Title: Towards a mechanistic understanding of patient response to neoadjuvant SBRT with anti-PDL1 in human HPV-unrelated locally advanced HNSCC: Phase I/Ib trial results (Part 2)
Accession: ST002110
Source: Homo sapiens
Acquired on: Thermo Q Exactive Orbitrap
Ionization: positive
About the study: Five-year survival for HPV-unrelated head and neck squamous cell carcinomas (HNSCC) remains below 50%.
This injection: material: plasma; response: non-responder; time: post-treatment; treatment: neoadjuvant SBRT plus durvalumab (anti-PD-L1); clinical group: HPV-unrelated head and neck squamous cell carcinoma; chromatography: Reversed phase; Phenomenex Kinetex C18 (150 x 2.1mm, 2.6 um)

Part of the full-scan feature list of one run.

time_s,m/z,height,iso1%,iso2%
112,430.316,5.8e5,-,-
112,316.248,2.0e6,18,-
113,84.057,8.2e5,7,-
113,388.196,5.9e5,26,-
113,456.331,7.5e5,24,-
113,114.073,7.2e5,5,-
114,83.060,1.2e8,5,-
114,496.339,5.2e7,26,4
114,163.133,1.2e6,7,-
114,97.076,1.1e6,8,-
114,297.645,9.2e5,40,-
114,297.146,7.0e5,-,-
114,524.370,6.9e5,-,-
114,274.273,6.2e6,17,1
114,241.227,2.3e6,15,-
114,518.321,1.6e6,27,-
114,342.263,1.4e6,20,-
114,317.659,6.3e5,34,-
114,263.029,8.0e5,-,-
114,101.071,5.1e5,-,-
115,400.077,1.5e7,18,4
115,368.279,1.3e6,22,-
116,372.201,1.7e6,21,-
116,344.279,9.6e5,22,-
116,226.180,5.3e5,13,-
116,319.153,4.7e5,21,-
116,122.096,2.1e6,7,-
117,144.982,1.8e8,4,45
117,522.354,7.6e6,30,-
117,103.955,6.9e6,2,42
117,758.569,2.6e6,45,-
117,703.574,1.7e6,45,11
117,145.979,1.2e6,-,-
117,786.600,1.1e6,47,20
117,760.583,1.1e6,42,11
117,810.600,9.2e5,52,28
117,230.247,8.5e5,15,-
117,784.584,7.8e5,46,-
117,147.977,5.6e5,-,-
117,370.295,1.5e6,22,-
117,450.181,1.3e6,19,28
117,84.057,7.7e5,-,-
117,239.117,6.3e5,16,-
117,269.258,5.0e5,-,-
121,424.341,4.9e5,27,-
150,338.341,3.1e6,24,3
156,280.263,1.8e6,19,2
171,256.263,1.1e6,17,1
174,282.279,2.6e7,20,2
174,563.550,4.9e5,40,7
203,284.294,1.3e6,19,2
217,101.071,4.9e5,4,-
224,144.982,7.9e6,4,44
224,105.042,1.1e6,4,-
227,89.506,1.6e6,-,-
227,102.034,8.4e6,-,-
227,94.045,3.4e6,-,-
227,122.547,1.7e6,-,-
227,81.520,8.6e5,-,-
227,164.067,5.4e5,4,-
227,151.035,5.1e5,-,-
228,109.522,6.8e6,-,-
228,205.017,6.8e6,5,94
228,223.988,5.5e6,3,3
228,115.015,3.7e6,-,-
228,163.990,3.0e6,3,-
228,116.015,2.6e6,-,-
228,758.569,2.0e6,45,-
228,171.985,1.9e6,-,-
228,213.011,1.9e6,8,63
228,760.584,1.7e6,43,12
228,139.018,1.6e6,5,-
228,167.013,1.6e6,-,-
228,103.508,1.4e6,-,-
228,496.339,1.1e6,26,-
228,173.982,1.1e6,14,69
228,703.574,1.0e6,42,-
228,123.040,9.9e5,14,13
228,136.062,9.3e5,-,-
228,786.600,8.2e5,51,24
228,111.039,8.1e5,-,-
228,90.526,7.3e5,-,-
228,221.977,7.0e5,-,-
228,217.007,6.7e5,-,-
228,102.535,6.0e5,-,-
228,114.519,5.8e5,-,-
228,190.979,3.2e6,5,53
228,209.013,2.5e6,7,14
228,194.975,1.2e6,-,-
228,182.947,1.1e6,-,-
228,524.370,1.0e6,27,-
228,162.984,9.3e5,-,-
228,406.747,6.8e5,48,-
228,522.355,5.0e5,28,-
228,520.339,4.6e5,37,-
228,141.983,1.1e7,4,-
228,181.014,1.1e7,6,36
228,114.017,7.5e6,-,-
228,102.509,2.7e6,-,-
228,93.504,1.7e6,-,-
228,180.950,1.3e6,-,-
228,149.988,1.2e6,-,-
228,178.991,1.1e6,-,-
228,94.502,1.1e6,-,-
228,140.951,1.1e6,-,-
228,124.956,9.8e5,-,-
228,104.507,9.5e5,-,-
228,150.996,9.3e5,-,-
228,98.961,7.4e5,-,-
228,108.067,6.9e5,-,-
228,97.076,6.8e5,-,-
228,95.502,6.5e5,-,-
228,165.983,6.2e5,-,-
228,192.022,5.2e5,-,-
228,101.071,4.8e5,-,-
228,399.763,4.7e5,50,-
229,226.012,1.9e6,7,41
229,108.023,1.2e6,-,-
229,165.991,6.8e5,-,-
229,90.008,6.5e5,-,-
229,119.014,6.2e5,-,-
229,164.981,5.9e5,-,-
229,401.263,4.7e5,43,-
229,407.757,4.6e5,29,-
229,83.060,9.7e7,0,-
229,84.064,4.8e6,3,-
229,186.981,2.4e6,-,-
229,91.504,1.7e6,-,-
229,166.988,9.5e5,-,-
229,111.020,8.3e7,-,-
229,111.519,8.0e7,-,-
229,112.018,3.3e7,0,-
229,139.988,3.0e7,4,2
229,131.533,3.0e7,-,-
229,89.507,1.3e7,-,-
229,132.531,1.2e7,-,-
229,84.081,1.2e7,6,-
229,130.533,6.9e6,-,-
229,208.015,6.9e6,7,-
229,184.985,6.8e6,-,-
229,112.020,6.0e6,-,-
229,90.507,5.5e6,-,-
229,113.017,4.4e6,-,-
229,346.009,3.6e6,10,-
229,132.035,2.8e6,-,-
229,130.522,2.6e6,-,-
229,133.530,1.4e6,-,-
229,143.981,1.4e6,-,-
229,132.032,1.3e6,-,-
229,182.012,1.0e6,-,-
229,172.975,9.5e5,-,-
229,112.518,8.0e5,-,-
229,133.033,8.0e5,-,-
229,68.993,7.5e5,-,-
229,201.975,5.4e5,-,-
229,131.035,5.3e5,-,-
229,124.087,4.7e5,-,-
230,120.025,6.7e5,-,-
230,89.507,9.6e6,-,-
231,157.988,1.7e7,-,-
231,140.986,1.3e7,-,-
231,156.991,1.2e7,5,39
231,185.983,1.0e7,4,-
231,199.015,9.8e6,-,-
231,216.981,6.3e6,3,30
231,215.984,3.0e6,-,-
231,175.954,2.7e6,-,-
231,174.957,2.5e6,-,-
231,112.519,2.0e6,-,-
231,217.979,2.0e6,-,-
231,198.017,1.7e6,-,-
231,227.010,1.6e6,7,-
231,141.993,1.3e6,-,-
231,176.953,1.0e6,-,-
231,183.020,9.4e5,-,-
231,177.952,8.2e5,-,-
231,219.976,6.6e5,-,-
231,160.984,6.1e5,-,-
232,178.949,4.6e5,-,-
232,91.006,6.0e6,-,-
232,100.513,8.2e5,-,-
232,200.018,6.9e5,-,-
232,158.992,6.4e5,-,-
232,182.022,4.7e5,-,-
233,100.011,1.2e7,-,-
233,91.505,1.3e6,-,-
233,200.012,8.7e5,-,-
233,68.993,6.3e5,-,-
233,285.908,5.0e5,-,-
234,90.008,7.6e5,-,-
234,89.507,1.7e7,-,-
234,97.969,7.3e5,-,-
235,111.521,3.4e6,-,-
235,90.507,3.1e6,-,-
235,282.910,2.4e6,13,-
235,199.975,6.4e5,-,-
235,88.509,1.4e6,-,-
235,90.008,1.3e6,-,-
235,68.993,1.3e6,-,-
235,117.028,6.5e5,-,-
236,98.961,5.4e5,-,-
237,154.990,1.3e8,2,-
237,110.521,1.6e7,-,-
237,153.993,2.4e6,-,-
237,111.968,1.3e6,-,-
237,77.999,1.0e6,-,-
237,72.937,4.7e5,-,-
237,110.020,1.8e8,-,-
237,182.985,5.2e7,5,-
237,98.512,4.2e7,-,-
237,89.507,2.7e7,-,-
237,172.956,2.1e7,3,27
237,196.017,1.8e7,5,-
237,213.983,1.4e7,4,23
237,109.022,1.2e7,-,-
237,138.995,1.1e7,4,7
237,152.995,8.5e6,4,-
237,141.959,5.4e6,3,-
237,180.990,2.7e6,5,-
237,99.014,2.5e6,-,-
237,97.514,2.4e6,-,-
237,180.022,1.8e6,-,-
237,88.509,1.6e6,-,-
237,97.969,1.5e6,-,-
237,318.886,1.2e6,13,-
237,170.961,1.1e6,-,-
237,109.524,1.0e6,-,-
237,211.987,9.2e5,-,-
237,331.913,8.2e5,-,-
237,287.888,8.1e5,-,-
237,99.012,7.2e5,-,-
237,200.995,7.0e5,-,-
237,137.000,5.9e5,-,-
237,90.007,5.1e5,-,-
237,308.857,5.1e5,-,-
237,224.011,4.7e6,8,-
238,113.964,2.2e7,-,-
238,155.993,4.6e6,-,-
238,144.982,3.9e6,-,-
238,146.980,1.7e6,-,-
238,181.988,1.5e6,-,-
238,112.967,6.8e5,-,-
238,155.987,6.1e5,-,-
238,328.915,1.5e6,14,-
238,98.014,1.1e6,-,-
238,194.021,9.6e5,-,-
238,131.929,9.1e5,-,-
238,89.008,7.2e5,-,-
238,179.014,6.0e5,-,-
238,157.006,5.5e5,-,-
239,116.524,1.1e6,-,-
240,97.969,1.0e6,-,-
241,117.028,5.6e5,-,-
241,110.521,1.2e7,-,-
241,167.998,4.9e6,-,-
241,169.977,2.4e6,5,-
241,195.993,2.3e6,-,-
241,126.972,1.3e6,-,-
241,68.993,1.1e6,-,-
241,91.505,1.1e6,-,-
241,201.008,8.4e5,-,-
241,242.034,8.4e5,9,-
241,166.991,7.9e5,-,-
242,130.533,3.8e6,-,-
242,111.984,1.8e6,-,-
242,171.034,5.9e5,-,-
242,168.998,4.8e5,-,-
243,227.982,1.3e6,4,-
243,252.070,5.0e5,-,-
243,137.987,5.2e6,-,-
243,128.951,4.2e6,-,-
244,120.025,5.5e5,-,-
247,186.956,1.6e6,-,-
247,199.988,5.1e6,-,-
247,91.504,5.4e5,-,-
249,162.998,1.7e6,-,-
249,112.519,5.5e5,-,-
249,158.961,3.4e6,-,-
249,171.993,2.5e6,4,-
249,143.040,2.0e6,4,-
249,190.993,1.5e6,-,-
250,89.507,3.8e6,-,-
